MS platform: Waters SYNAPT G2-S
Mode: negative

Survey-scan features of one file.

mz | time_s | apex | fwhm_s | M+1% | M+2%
189.8592 | 871 | 1.3e5 | 16 | - | -
141.8674 | 871 | 1.1e5 | 12 | - | -
454.0236 | 871 | 1.1e5 | 21 | 43 | -
610.0419 | 871 | 1.0e5 | 18 | 41 | -
433.9651 | 871 | 7.8e4 | 8 | - | -
143.8648 | 871 | 7.7e4 | 12 | - | -
500.0327 | 871 | 7.5e4 | 32 | - | -
332.9639 | 871 | 7.2e4 | 23 | - | -
558.0816 | 871 | 6.9e4 | 18 | - | -
594.0456 | 871 | 6.9e4 | 27 | - | -
357.8849 | 871 | 6.8e4 | 23 | - | -
122.8936 | 871 | 6.8e4 | 19 | - | -
691.0045 | 871 | 5.3e4 | 10 | - | -
537.0673 | 871 | 4.9e4 | 15 | - | -
542.9739 | 871 | 4.8e4 | 25 | - | -
607.1009 | 871 | 4.6e4 | 34 | - | -
170.8323 | 871 | 4.5e4 | 23 | - | -
706.0197 | 871 | 4.3e4 | 17 | - | -
340.8433 | 871 | 4.2e4 | 8 | - | -
477.0132 | 871 | 4.2e4 | 30 | - | -
264.9802 | 871 | 4.2e4 | 28 | - | -
689.9958 | 871 | 3.9e4 | 10 | - | -
346.9518 | 871 | 3.8e4 | 21 | - | -
277.9304 | 871 | 3.8e4 | 25 | - | -
592.0339 | 871 | 3.8e4 | 16 | - | -
446.0229 | 871 | 3.7e4 | 49 | - | -
185.0255 | 871 | 3.6e4 | 21 | - | -
172.8304 | 871 | 3.5e4 | 23 | - | -
525.9527 | 871 | 3.2e4 | 14 | - | -
712.9853 | 871 | 3.2e4 | 14 | - | -
341.5175 | 871 | 3.2e4 | 18 | - | -
118.9920 | 871 | 3.0e4 | 10 | - | -
381.0287 | 871 | 2.8e4 | 18 | - | -
721.9918 | 871 | 2.6e4 | 16 | - | -
388.0333 | 871 | 2.4e4 | 28 | - | -
460.9844 | 873 | 2.3e5 | 26 | 28 | -
426.0251 | 873 | 2.0e5 | 19 | 43 | 16
282.9904 | 873 | 2.0e5 | 26 | - | -
144.0447 | 873 | 1.9e5 | 21 | - | -
222.8304 | 873 | 1.8e5 | 10 | - | -
